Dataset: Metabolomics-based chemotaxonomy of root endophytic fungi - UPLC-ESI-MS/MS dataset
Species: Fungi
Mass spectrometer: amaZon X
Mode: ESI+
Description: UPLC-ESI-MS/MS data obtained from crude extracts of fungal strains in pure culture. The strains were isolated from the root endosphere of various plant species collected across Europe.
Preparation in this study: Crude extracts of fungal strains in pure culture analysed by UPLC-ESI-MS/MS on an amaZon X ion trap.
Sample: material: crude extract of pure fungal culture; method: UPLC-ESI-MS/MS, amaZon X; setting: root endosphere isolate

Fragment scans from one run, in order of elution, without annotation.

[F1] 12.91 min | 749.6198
• 733.340(118)
• 732.581(167)
• 731.472(141)
• 730.522(185)
• 715.331(124)
• 709.308(433)
• 709.065(182)
• 704.450(322)
• 682.303(155)
• 670.398(190)
• 633.305(128)
• 588.398(119)
• 565.295(162)
• 559.303(149)
• 517.042(125)
• 516.339(1000)
• 474.897(197)
• 452.991(256)
• 389.992(124)
• 353.960(130)
• 301.053(111)
• 233.053(114)

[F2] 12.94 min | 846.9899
• 799.478(30)
• 782.522(33)
• 780.530(68)
• 763.251(33)
• 673.497(42)
• 590.279(36)
• 589.328(103)
• 490.122(112)
• 489.180(402)
• 488.112(1000)

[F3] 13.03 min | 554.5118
• 552.241(95)
• 518.147(125)
• 510.677(32)
• 508.241(80)
• 507.272(112)
• 493.271(31)
• 429.276(54)
• 312.991(56)
• 312.085(44)
• 311.125(1000)
• 298.114(195)
• 296.209(62)
• 284.236(187)
• 283.149(183)
• 271.147(128)
• 270.227(178)
• 270.034(125)
• 269.771(31)
• 260.991(114)
• 240.959(48)
• 225.896(42)
• 176.929(40)

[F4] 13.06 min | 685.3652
• 668.606(192)
• 667.676(423)
• 666.582(1000)
• 665.727(42)
• 665.390(42)
• 648.577(133)
• 617.346(34)
• 456.179(36)

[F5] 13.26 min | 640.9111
• 625.380(120)
• 623.404(126)
• 623.116(159)
• 621.428(185)
• 612.344(64)
• 611.648(248)
• 607.241(258)
• 582.522(68)
• 559.266(245)
• 552.272(111)
• 505.334(89)
• 497.115(137)
• 480.240(58)
• 452.147(73)
• 438.178(133)
• 415.053(77)
• 397.146(107)
• 339.959(264)
• 311.243(133)
• 284.087(90)
• 283.170(1000)
• 255.022(66)

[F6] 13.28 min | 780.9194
• 764.514(64)
• 763.531(147)
• 762.596(169)
• 748.530(77)
• 733.335(47)
• 713.404(45)
• 638.389(134)
• 637.274(267)
• 636.294(1000)
• 635.278(37)
• 597.343(37)
• 596.185(48)
• 569.272(35)
• 496.114(56)
• 384.056(65)
• 383.759(39)

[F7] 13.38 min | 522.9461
• 479.178(54)
• 369.835(32)
• 299.244(260)
• 298.220(1000)
• 297.211(49)
• 283.053(42)
• 271.327(94)
• 271.092(59)
• 270.173(837)

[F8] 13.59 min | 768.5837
• 766.629(114)
• 751.504(248)
• 750.534(417)
• 687.329(136)
• 686.372(123)
• 686.163(155)
• 685.824(90)
• 607.327(214)
• 606.576(129)
• 606.396(198)
• 534.239(99)
• 533.318(171)
• 515.179(160)
• 514.210(200)
• 507.022(111)
• 480.099(82)
• 451.094(169)
• 450.043(1000)
• 423.268(164)
• 422.160(389)
• 318.979(155)
• 260.075(102)

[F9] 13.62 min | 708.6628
• 695.367(42)
• 694.434(47)
• 694.181(35)
• 693.239(85)
• 690.466(31)
• 665.268(31)
• 664.464(83)
• 663.341(363)
• 615.304(33)
• 608.122(40)
• 607.336(74)
• 490.117(72)
• 473.043(47)
• 472.145(93)
• 471.931(31)
• 446.149(48)
• 445.092(273)
• 444.105(1000)

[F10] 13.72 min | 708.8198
• 694.266(30)
• 693.242(50)
• 664.357(76)
• 663.370(201)
• 608.242(35)
• 607.292(71)
• 490.124(45)
• 474.126(36)
• 473.132(37)
• 472.087(145)
• 445.101(279)
• 444.128(1000)

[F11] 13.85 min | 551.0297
• 534.241(287)
• 533.116(120)
• 507.085(74)
• 491.053(100)
• 442.241(150)
• 382.208(51)
• 338.178(142)
• 314.272(142)
• 312.177(47)
• 299.307(151)
• 299.155(360)
• 298.229(1000)
• 274.022(109)
• 226.864(49)
• 188.926(39)
• 177.053(50)

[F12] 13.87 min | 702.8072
• 686.407(128)
• 685.384(484)
• 684.425(1000)
• 625.292(55)
• 468.149(55)
• 466.120(42)
• 452.191(35)

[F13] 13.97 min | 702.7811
• 686.400(110)
• 685.370(441)
• 684.417(1000)
• 654.444(32)
• 468.122(48)
• 466.048(62)

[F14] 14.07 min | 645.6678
• 629.303(500)
• 628.337(607)
• 626.684(281)
• 599.178(316)
• 581.428(452)
• 565.181(259)
• 563.179(405)
• 527.240(525)
• 506.335(816)
• 489.334(1000)
• 475.115(409)
• 460.053(293)
• 441.053(894)
• 425.303(360)
• 379.991(670)
• 379.147(597)
• 349.053(909)
• 329.085(856)
• 328.023(954)
• 315.022(859)
• 310.897(791)
• 220.082(938)

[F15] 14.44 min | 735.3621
• 733.512(368)
• 683.397(116)
• 675.210(122)
• 655.306(113)
• 654.906(159)
• 654.287(1000)
• 653.839(275)
• 653.467(167)
• 653.174(393)
• 635.398(135)
• 522.366(94)
• 520.232(597)
• 519.968(224)
• 519.631(98)
• 519.153(203)
• 517.159(150)
• 516.162(135)
• 503.191(122)
• 502.143(711)
• 501.191(536)
• 386.073(106)
• 385.092(178)

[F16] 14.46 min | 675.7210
• 658.526(140)
• 657.413(389)
• 645.304(135)
• 641.366(152)
• 627.964(166)
• 617.584(206)
• 603.428(168)
• 584.213(295)
• 557.397(142)
• 548.272(341)
• 542.222(313)
• 541.362(159)
• 541.148(935)
• 437.928(144)
• 437.021(568)
• 418.891(495)
• 395.147(158)
• 390.990(215)
• 388.998(1000)
• 350.022(143)
• 335.991(308)
• 298.272(193)

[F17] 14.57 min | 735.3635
• 733.747(414)
• 733.531(184)
• 733.417(1000)
• 715.272(118)
• 672.272(294)
• 654.155(209)
• 653.840(409)
• 652.835(160)
• 619.306(202)
• 599.178(512)
• 592.399(190)
• 575.960(281)
• 534.996(127)
• 491.274(178)
• 456.928(180)
• 451.154(119)
• 450.928(129)
• 364.835(154)
• 358.997(405)
• 303.116(146)
• 246.116(262)
• 226.805(125)

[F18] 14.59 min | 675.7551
• 658.711(377)
• 658.241(916)
• 656.837(310)
• 656.397(226)
• 630.278(697)
• 619.223(646)
• 595.397(620)
• 594.524(703)
• 571.240(302)
• 548.085(427)
• 505.071(234)
• 502.834(450)
• 481.086(1000)
• 420.053(202)
• 419.212(349)
• 375.209(335)
• 371.146(283)
• 351.116(166)
• 283.271(326)
• 266.051(217)
• 232.114(159)
• 218.053(297)

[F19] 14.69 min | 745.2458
• 742.647(36)
• 698.366(31)
• 675.353(43)
• 665.261(91)
• 664.704(91)
• 664.384(760)
• 663.720(66)
• 663.396(1000)
• 608.276(106)
• 607.181(88)
• 551.176(35)
• 510.318(39)

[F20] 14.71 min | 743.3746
• 665.391(81)
• 664.403(444)
• 663.827(66)
• 663.387(1000)
• 608.196(33)
• 607.311(154)

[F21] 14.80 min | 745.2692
• 665.439(75)
• 664.330(429)
• 663.793(40)
• 663.367(1000)
• 609.319(33)
• 608.337(53)
• 607.368(124)

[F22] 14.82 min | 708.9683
• 665.309(67)
• 664.301(465)
• 663.605(168)
• 663.396(1000)
• 609.386(39)
• 608.315(171)
• 607.351(314)

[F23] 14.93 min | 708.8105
• 665.369(66)
• 664.349(404)
• 663.373(1000)
• 608.302(133)
• 607.275(298)

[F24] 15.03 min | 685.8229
• 668.423(1000)
• 667.337(601)
• 661.335(777)
• 640.344(952)
• 619.617(203)
• 617.301(191)
• 616.307(212)
• 610.303(262)
• 605.428(340)
• 602.335(599)
• 601.397(345)
• 598.241(594)
• 557.086(396)
• 516.303(223)
• 487.088(817)
• 466.184(623)
• 450.168(868)
• 449.272(343)
• 390.146(243)
• 325.240(265)
• 234.178(528)
• 217.960(301)

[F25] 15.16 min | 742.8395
• 665.357(83)
• 664.381(361)
• 663.364(1000)
• 608.290(157)
• 607.308(142)

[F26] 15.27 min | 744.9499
• 743.404(207)
• 725.365(53)
• 701.397(65)
• 699.584(96)
• 665.400(206)
• 664.493(127)
• 664.315(1000)
• 663.524(88)
• 663.261(184)
• 662.928(47)
• 609.150(47)
• 608.997(75)
• 607.022(69)
• 512.320(101)
• 510.165(216)
• 509.110(144)
• 495.303(98)
• 477.991(48)
• 463.045(113)
• 443.178(48)
• 354.990(64)
• 333.867(70)

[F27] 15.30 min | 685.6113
• 666.514(290)
• 656.584(228)
• 648.431(271)
• 641.468(138)
• 638.428(188)
• 638.249(386)
• 629.522(259)
• 617.459(176)
• 552.397(222)
• 548.459(179)
• 521.209(160)
• 518.147(249)
• 501.211(252)
• 467.252(370)
• 466.053(315)
• 450.498(150)
• 450.050(1000)
• 444.116(270)
• 408.071(313)
• 320.959(170)
• 278.919(341)
• 239.022(324)

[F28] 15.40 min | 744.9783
• 728.397(79)
• 726.647(111)
• 725.465(68)
• 699.413(194)
• 698.211(131)
• 665.326(476)
• 664.353(1000)
• 663.566(86)
• 663.221(108)
• 662.462(98)
• 639.522(60)
• 637.399(103)
• 625.369(71)
• 607.435(103)
• 557.428(62)
• 547.303(78)
• 508.274(81)
• 503.209(73)
• 496.116(132)
• 487.152(73)
• 462.990(93)
• 367.209(67)

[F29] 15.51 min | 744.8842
• 743.351(185)
• 726.459(209)
• 725.514(431)
• 716.272(220)
• 678.442(312)
• 666.491(179)
• 665.284(204)
• 664.339(1000)
• 663.359(260)
• 643.054(243)
• 629.369(224)
• 608.185(457)
• 607.167(182)
• 573.991(276)
• 510.653(143)
• 510.339(129)
• 510.184(311)
• 509.178(214)
• 462.897(219)
• 423.053(465)
• 304.147(147)
• 271.928(134)

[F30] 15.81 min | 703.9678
• 685.496(70)
• 656.116(93)
• 642.366(68)
• 623.261(164)
• 622.211(97)
• 621.432(254)
• 618.428(57)
• 574.647(54)
• 571.138(69)
• 570.263(554)
• 569.254(1000)
• 525.247(75)
• 469.839(50)
• 435.053(50)
• 420.286(62)
• 419.973(233)
• 419.003(891)
• 285.072(203)
• 263.991(92)
• 262.929(180)
• 256.960(55)
• 243.007(69)

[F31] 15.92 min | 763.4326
• 733.406(166)
• 716.366(82)
• 684.183(153)
• 683.963(127)
• 683.428(327)
• 683.206(115)
• 682.302(1000)
• 681.897(92)
• 681.327(200)
• 680.959(114)
• 668.305(129)
• 664.866(127)
• 599.272(66)
• 557.678(78)
• 482.126(109)
• 481.304(103)
• 480.117(201)
• 473.022(194)
• 369.022(160)
• 332.053(69)
• 236.014(264)
• 212.946(104)

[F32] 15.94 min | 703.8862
• 702.178(174)
• 686.525(270)
• 685.501(302)
• 667.397(172)
• 625.365(161)
• 623.395(156)
• 587.397(197)
• 570.272(221)
• 569.355(571)
• 569.147(652)
• 567.178(206)
• 512.053(158)
• 491.178(240)
• 467.116(465)
• 466.128(1000)
• 450.084(240)
• 445.118(313)
• 422.991(230)
• 419.959(324)
• 418.863(583)
• 407.084(193)
• 325.116(601)

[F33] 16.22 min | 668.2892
• 651.366(40)
• 644.709(40)
• 589.396(39)
• 588.333(231)
• 587.288(1000)
• 586.329(396)
• 584.285(87)
• 461.304(34)
• 459.147(30)
• 434.147(32)
• 314.990(41)

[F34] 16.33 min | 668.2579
• 597.209(217)
• 588.315(535)
• 587.777(104)
• 587.335(1000)
• 586.275(135)
• 543.272(67)
• 513.051(56)
• 493.116(242)
• 463.053(88)
• 451.710(54)
• 443.148(179)
• 410.084(234)
• 401.179(103)
• 392.897(155)
• 311.178(128)
• 239.272(122)
• 232.928(96)

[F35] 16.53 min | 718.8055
• 702.475(67)
• 701.315(416)
• 700.407(1000)
• 682.367(107)
• 638.283(43)
• 484.156(64)
• 468.113(48)
• 467.167(139)
• 466.119(379)
• 432.115(36)

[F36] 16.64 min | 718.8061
• 702.357(89)
• 701.516(67)
• 701.391(447)
• 700.366(1000)
• 683.409(50)
• 682.302(49)
• 656.397(34)
• 639.421(46)
• 638.287(76)
• 636.523(31)
• 484.049(37)
• 467.116(87)
• 466.112(356)

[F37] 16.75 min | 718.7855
• 702.442(244)
• 701.387(311)
• 700.428(1000)
• 682.517(42)
• 682.232(37)
• 673.397(32)
• 639.240(35)
• 638.425(71)
• 601.273(40)
• 485.065(42)
• 484.140(46)
• 468.180(42)
• 467.139(63)
• 466.140(296)
• 376.929(31)

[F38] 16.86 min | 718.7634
• 702.357(135)
• 701.403(545)
• 700.379(1000)
• 685.459(33)
• 682.489(100)
• 673.272(30)
• 640.451(36)
• 635.331(97)
• 577.878(116)
• 560.491(31)
• 485.142(37)
• 484.204(33)
• 467.099(60)
• 466.097(513)
